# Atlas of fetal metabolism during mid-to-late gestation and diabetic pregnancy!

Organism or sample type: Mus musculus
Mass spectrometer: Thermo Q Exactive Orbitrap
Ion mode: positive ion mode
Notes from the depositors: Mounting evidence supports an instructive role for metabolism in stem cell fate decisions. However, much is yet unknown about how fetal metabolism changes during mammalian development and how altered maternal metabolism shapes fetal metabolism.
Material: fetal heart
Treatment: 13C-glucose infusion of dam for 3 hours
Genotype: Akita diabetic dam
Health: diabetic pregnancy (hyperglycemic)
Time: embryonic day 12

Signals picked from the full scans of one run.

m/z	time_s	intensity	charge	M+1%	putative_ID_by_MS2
228.2314	101	4.6e6	1	16
509.5023	101	3.7e6	1	33
292.2259	101	2.9e6	1	22
403.1737	101	2.2e6	-	-
270.2418	101	2.1e6	-	-
282.2259	101	2.1e6	-	-
308.2207	101	2.1e6	-	-
267.1217	101	1.6e6	-	-
507.4868	101	1.5e6	1	38
326.2313	101	1.3e6	-	-
395.2989	101	1.1e6	-	-
524.3692	101	1.1e6	-	-
324.2366	101	1.1e6	-	-
280.3099	101	1.1e6	-	-
290.2103	101	1.1e6	-	-
282.3253	101	1.1e6	1	32
511.5185	101	1.0e6	1	31
404.1772	101	1.0e6	-	-
442.3359	101	9.0e5	-	-
500.4575	101	8.3e5	-	-
291.2417	101	7.5e5	-	-
254.2468	101	7.1e5	-	-
261.2204	101	6.8e5	-	-
272.1847	101	6.6e5	-	-
279.2310	101	5.9e5	-	-
210.1845	101	5.8e5	-	-
119.0482	101	5.4e5	-	-
329.2787	101	5.2e5	-	-
224.2001	101	5.0e5	-	-
305.2574	101	4.6e5	-	-
306.2050	101	4.3e5	-	-
400.3043	101	4.3e5	-	-
579.5434	101	4.0e5	-	-
340.2682	101	3.9e5	-	-
71.0851	101	3.9e5	-	-
334.2491	101	3.9e5	-	-
255.1582	101	3.9e5	-	-
498.4414	101	3.9e5	-	-
230.1742	101	3.8e5	-	-
358.3667	101	3.8e5	-	-
561.3873	101	3.7e5	-	-
268.1897	101	3.5e5	-	-
280.2280	101	3.5e5	-	-
272.2577	101	3.4e5	-	-
302.2316	101	3.1e5	-	-
483.4875	101	2.7e5	-	-
168.1377	101	2.5e5	-	-
419.1684	104	5.6e6	1	26	C22H27O8+
312.2520	104	5.4e6	1	22	C18H34NO3+
420.2001	104	4.4e6	1	23
426.3562	104	3.5e6	1	31
436.1949	104	3.4e6	1	26
200.2002	104	2.5e6	-	-
283.1165	104	2.5e6	-	-
481.4710	104	1.7e6	1	36
401.1580	104	1.6e6	1	32
326.2522	104	1.4e6	-	-
428.3723	104	1.4e6	1	30
330.3352	104	1.4e6	-	-
307.2368	104	8.9e5	1	29
249.1686	104	7.8e5	-	-
522.3542	104	7.7e5	-	-
282.4052	104	7.6e5	-	-
266.1954	104	7.3e5	-	-
325.2473	104	7.3e5	-	-
544.3379	104	7.2e5	-	-
418.1845	104	6.5e5	-	-
228.1951	104	6.3e5	-	-
479.4552	104	5.9e5	-	-
381.2832	104	5.8e5	-	-
280.2971	104	5.2e5	-	-
274.0829	104	4.8e5	-	-
207.1583	104	4.0e5	-	-
279.0926	104	3.8e5	-	-
268.2262	104	3.6e5	-	-
133.1007	104	3.6e5	-	-
171.1009	104	3.4e5	-	-
453.4395	104	3.2e5	-	-
341.3150	104	2.9e5	-	-
231.1583	104	2.8e5	-	-
454.3873	104	2.7e5	-	-
288.2885	106	4.5e7	1	19
400.3406	106	1.0e7	1	27	C23H46NO4+
163.1323	106	1.0e7	1	8
496.3379	106	3.9e6	1	22
258.2782	106	3.4e6	1	21
251.1845	106	3.2e6	-	-
180.1588	106	2.8e6	-	-
424.3405	106	2.6e6	1	34
328.2468	106	2.3e6	1	24
276.2314	106	2.2e6	1	22
398.3249	106	1.8e6	1	22
330.2625	106	1.5e6	-	-
242.1742	106	1.3e6	-	-
198.1483	106	9.6e5	-	-
360.2002	106	9.1e5	-	-
520.3378	106	8.9e5	1	34
200.1639	106	8.0e5	-	-
280.3242	106	7.5e5	-	-
396.3101	106	7.5e5	-	-
172.1690	106	6.5e5	-	-
248.1635	106	5.6e5	-	-
214.1795	106	5.5e5	-	-
203.1383	106	5.3e5	-	-
422.3247	106	4.6e5	-	-
332.2780	106	3.9e5	-	-
181.1216	106	3.8e5	-	-
246.1691	106	3.6e5	-	-
365.2996	106	3.5e5	-	-
344.2418	106	3.2e5	-	-
123.0802	106	3.1e5	-	-
348.3095	106	2.7e5	-	-
195.1372	106	2.6e5	-	-
186.1483	109	3.9e6	1	12
171.1486	109	3.7e6	1	10
372.3093	109	2.7e6	1	24
212.1639	109	2.0e6	1	13
309.2256	109	2.0e6	-	-
182.1535	109	1.1e6	-	-
300.2886	109	7.0e5	-	-
442.3510	109	5.0e5	-	-
216.1952	109	4.7e5	-	-
191.1272	109	4.6e5	-	-
235.1804	109	4.1e5	-	-
484.1844	109	3.9e5	-	-
502.2936	109	3.9e5	-	-
199.1322	109	3.7e5	-	-
347.2891	109	3.5e5	-	-
450.1743	109	3.3e5	-	-
183.1488	109	3.0e5	-	-
336.2494	109	2.6e5	-	-
241.1902	112	1.6e7	1	14
172.1326	112	1.3e7	1	9	C9H18NO2+
230.2470	112	6.1e6	1	14
193.1429	112	2.0e6	-	-
221.1639	112	1.4e6	-	-
210.1481	112	1.1e6	-	-
155.1061	112	9.9e5	-	-
210.1692	112	9.4e5	-	-
416.3353	112	8.9e5	-	-
224.1636	112	8.8e5	-	-
370.2938	112	8.3e5	-	-
109.1011	112	8.2e5	-	-
343.2940	112	7.6e5	-	-
344.2781	112	6.7e5	-	-
434.1794	112	5.8e5	-	-
440.3353	112	4.9e5	-	-
344.2265	112	4.8e5	-	-
414.3200	112	4.8e5	-	-
313.3199	112	4.6e5	-	-
240.1586	112	4.3e5	-	-
263.1720	112	4.3e5	-	-
301.2837	112	4.2e5	-	-
223.1533	112	4.0e5	-	-
183.1012	112	3.0e5	-	-
207.1374	112	2.8e5	-	-
173.1167	112	2.6e5	-	-
302.1949	115	7.8e6	1	14
229.1902	115	5.7e6	1	13
190.1433	115	5.0e6	1	8
170.1534	115	2.5e6	-	-
221.1691	115	2.4e6	2	28
188.1641	115	1.8e6	-	-
152.1276	115	1.8e6	-	-
158.1170	115	1.8e6	-	-
226.1430	115	7.9e5	-	-
228.1587	115	6.0e5	-	-
207.1486	115	6.0e5	-	-
292.2106	115	5.0e5	-	-
216.1589	115	4.7e5	-	-
290.1950	115	4.1e5	-	-
388.3042	115	4.1e5	-	-
238.1193	115	4.0e5	-	-
449.1455	115	3.7e5	-	-
250.2001	115	2.9e5	-	-
232.1536	115	2.6e5	-	-
192.1588	117	1.0e9	1	10	Triisopropanolamine, C9H21NO3 [M+H]+
174.1483	117	1.1e7	1	9
256.1298	117	4.6e6	-	-
275.1413	117	2.4e6	-	-
202.1431	117	1.7e6	1	13
215.1746	117	1.6e6	-	-
256.1744	117	9.3e5	-	-
285.2886	117	7.5e5	-	-
111.1167	117	2.8e5	-	-
243.1695	117	2.7e5	-	-
185.1166	117	2.6e5	-	-
201.1590	120	1.1e8	-	-
184.1328	120	8.2e6	-	-	C10H18NO2+
160.1327	120	5.2e6	1	7	C8H18NO2+
192.1889	120	4.7e6	-	-
192.1516	120	3.6e6	-	-
223.1409	120	2.7e6	-	-
156.1379	120	1.9e6	-	-
247.1655	120	1.5e6	-	-
195.1222	120	1.4e6	-	-
142.1222	120	1.2e6	-	-
301.1268	120	7.7e5	-	-
391.2958	120	7.3e5	-	-
310.2214	120	6.3e5	-	-
202.1562	120	5.4e5	-	-
304.2218	120	5.0e5	-	-
139.1112	120	4.7e5	-	-
288.2157	120	4.7e5	-	-
244.1534	120	4.6e5	-	-
218.1379	120	4.6e5	-	-
332.2417	120	4.4e5	-	-
260.2072	120	3.4e5	-	-
285.1321	120	2.8e5	-	-
121.1009	120	2.6e5	-	-
143.1062	120	2.6e5	-	-
200.1446	123	1.1e7	-	-
187.1436	123	4.3e6	-	-	C9H19N2O2+
199.1481	123	2.5e6	-	-
137.0804	123	7.0e5	-	-
282.3306	123	7.0e5	-	-
260.1846	123	6.7e5	-	-
395.3615	123	2.6e5	-	-
170.1171	126	1.6e6	1	9
114.0913	126	1.5e6	1	6	C6H12NO+
192.1216	126	7.4e5	-	-
302.2442	126	4.9e5	1	23
282.2214	126	3.8e5	-	-
192.1392	126	3.4e5	-	-
304.2598	126	3.3e5	-	-
280.2067	126	3.0e5	-	-
188.1277	129	1.9e6	-	-
146.1171	129	1.1e6	-	-	C7H16NO2+
462.2962	129	7.5e5	1	28
197.0930	129	4.6e5	-	-
151.0960	129	4.5e5	-	-
460.2805	129	4.3e5	-	-
162.1120	129	2.9e5	-	-
168.1225	129	2.8e5	-	-
198.0519	132	1.5e7	1	6
181.0255	132	8.8e6	1	5	C5H10O5P+
171.1123	132	1.7e6	-	-	C8H15N2O2+
222.0518	132	8.9e5	-	-
208.1537	135	1.1e6	1	11
156.1015	135	9.0e5	1	10
173.1280	135	6.4e5	-	-
120.0555	141	6.0e5	-	-
218.1744	141	2.8e5	-	-
246.1691	141	2.6e5	-	-
298.0956	143	8.8e5	1	13
123.0551	153	5.9e6	1	7	C6H6N2O [M+H]+
202.1795	153	5.2e6	1	12
130.0860	153	3.2e5	-	-	C6H12NO2+
153.0654	159	6.5e5	1	8
176.1276	159	3.7e5	-	-
244.2627	162	6.7e5	1	14
162.1484	175	4.6e5	1	10
174.1120	175	3.5e5	1	9
232.1536	181	3.8e6	1	13	C11H22NO4+
148.1328	184	3.0e5	-	-
234.0763	197	1.2e6	1	8
242.0991	203	1.3e6	-	-	pantothenic acid, C9H17NO5 [M+Na]+
200.0912	203	1.3e6	1	11	C9H14NO4+
134.0267	203	5.5e5	1	4
220.1172	206	1.3e7	1	10	pantothenic acid, C9H17NO5 [M+H]+
268.1030	206	4.9e6	1	12	C10H14N5O4+
202.1068	206	2.8e5	1	10
150.1121	206	2.7e5	-	-
144.0652	213	5.1e5	-	-
132.0653	216	4.4e5	-	-	C5H10NO3+
160.0964	216	3.0e5	1	7
136.0615	219	6.8e6	1	6
218.1380	225	7.8e5	1	24
258.1691	225	5.6e5	1	14
215.1384	225	2.9e5	1	10
114.0662	232	1.6e6	1	4
180.0320	235	5.8e5	1	5
158.1172	235	4.8e5	1	9
166.0858	238	1.6e7	1	14	C9H12NO2+
120.0807	238	1.9e6	1	8
229.1539	238	2.7e5	1	12
241.1538	241	7.0e5	1	13
184.1175	244	7.4e5	1	6
137.0804	248	4.4e6	1	5
362.0845	248	7.1e5	1	14
189.0728	248	6.5e5	1	7
88.0759	248	4.9e5	-	-
154.1069	251	1.4e6	1	5
119.0702	251	3.4e5	1	6
88.0760	257	1.2e7	-	-
159.0272	260	5.0e5	1	6
137.0454	264	4.8e6	1	6
228.0970	264	2.8e5	1	14
209.0913	267	2.0e6	1	10	Kynurenine, C10H12N2O3 [M+H]+
133.1049	267	1.8e6	1	3
144.1015	267	1.1e6	1	8	C7H14NO2+
262.1639	267	3.0e5	1	12
168.0762	267	2.6e5	1	9
204.1528	267	2.5e5	-	-
268.1393	270	1.1e6	1	13
121.0718	270	9.6e5	1	12
219.0967	270	3.7e5	1	21
162.0755	270	3.5e5	1	12
204.0913	274	3.2e5	1	11
204.1223	277	6.0e7	1	11	C9H18NO4+
121.0718	277	1.5e6	1	8
132.1016	280	2.4e7	1	0
86.0967	280	8.6e5	-	-
343.1883	280	2.8e5	-	-
204.1321	283	3.3e5	-	-
204.1548	286	3.5e5	1	12
118.0897	286	2.6e5	1	16
118.0997	289	3.9e5	1	5
118.0861	292	4.9e7	1	0
150.0578	292	1.7e7	1	0	Methionine, C5H11NO2S [M+H]+
248.1483	292	9.5e6	1	13	CAR 4:0;O, C11H21NO5 [M+H]+
119.0894	292	2.7e6	1	2
133.0314	292	1.2e6	1	6
151.0612	292	1.0e6	1	2
112.0505	292	4.9e5	-	-
291.0688	292	2.8e5	1	15
269.0869	295	5.8e5	1	13
118.0720	295	4.0e5	1	6
118.0905	295	2.9e5	1	14
205.0965	302	3.7e6	1	12	C11H13N2O2+
138.0545	302	5.7e5	-	-
148.0599	302	3.7e5	-	-
201.0863	302	3.4e5	1	15
315.1571	302	3.4e5	1	13
361.1446	302	2.9e5	1	15
416.1833	302	2.7e5	1	18
188.0700	305	1.3e6	1	12
133.0315	305	7.4e5	-	-
132.0653	305	3.6e5	1	7
114.0549	305	3.4e5	1	6
118.0733	305	2.6e5	-	-
118.1013	305	2.5e5	-	-
350.1019	308	2.7e6	1	11
332.1455	308	2.5e6	1	11
192.1589	308	6.2e5	-	-
139.0497	308	2.7e5	-	-
405.1405	311	1.9e6	1	16
201.0516	314	2.6e7	1	5
401.0957	314	5.9e6	1	11	C10H27O12P2+
423.0775	314	3.5e6	1	12
304.1144	314	2.4e6	1	10
223.0333	314	2.1e6	1	5
218.0780	314	1.5e6	1	5
434.1203	314	1.0e6	1	14
371.1562	314	4.5e5	1	14
239.1381	314	4.3e5	-	-	C12H19N2O3+
623.1231	314	4.0e5	1	14
645.1039	314	3.6e5	1	17
239.0072	314	2.7e5	-	-
232.0937	314	2.6e5	-	-
138.0545	317	8.9e5	1	7
190.1068	317	2.7e5	-	-
212.0943	320	2.5e7	1	8	C7H18NO4S+
134.1172	320	1.6e7	1	6	Diisopropanolamine, C6H15NO2 [M+H]+
192.1590	320	7.0e5	-	-
194.0840	320	5.7e5	-	-
116.1070	320	3.6e5	1	6
444.1360	323	9.2e5	1	16
112.0506	323	6.5e5	1	6
148.0963	323	6.0e5	1	7
318.1300	326	7.8e6	1	10
244.0920	326	2.0e6	1	10
212.0903	326	3.2e5	-	-
378.1314	330	9.8e5	1	16
329.1727	330	5.9e5	1	10
130.0860	332	1.0e6	1	7	C6H12NO2+
72.0813	332	7.0e5	1	6
358.1052	332	2.7e5	1	18
104.0707	336	1.4e6	-	-	C4H10NO2+
194.1017	336	2.7e5	1	8
173.0916	336	2.6e5	1	7
170.0919	339	1.9e6	1	8
152.0562	339	9.2e5	1	6
116.0705	342	3.2e7	1	6
116.0705	348	1.3e8	1	0
116.0845	351	1.1e6	1	7
116.0659	351	8.8e5	1	8
116.0646	351	4.5e5	1	15
133.0603	351	3.8e5	-	-
189.1226	351	2.6e5	1	9
117.0739	355	9.3e6	1	15
116.0668	355	1.1e6	1	6
160.0963	355	2.6e5	1	8
327.1569	358	2.5e6	1	13
231.1330	358	2.1e6	1	12	C10H19N2O4+
116.0743	358	1.3e6	-	-
116.0752	358	1.2e6	-	-
70.0656	358	8.7e5	1	5
138.0521	358	5.1e5	1	6
116.1046	358	5.1e5	1	9
116.0880	358	4.2e5	-	-
136.0752	358	3.2e5	-	-
117.0737	361	9.3e6	1	15
182.0806	361	3.8e6	1	9	C9H12NO3+
116.0565	361	1.0e6	1	6
250.0499	361	4.0e5	1	9
116.0543	361	3.5e5	-	-
116.0825	361	3.2e5	-	-
229.1538	361	2.7e5	1	10
165.0541	361	2.5e5	-	-
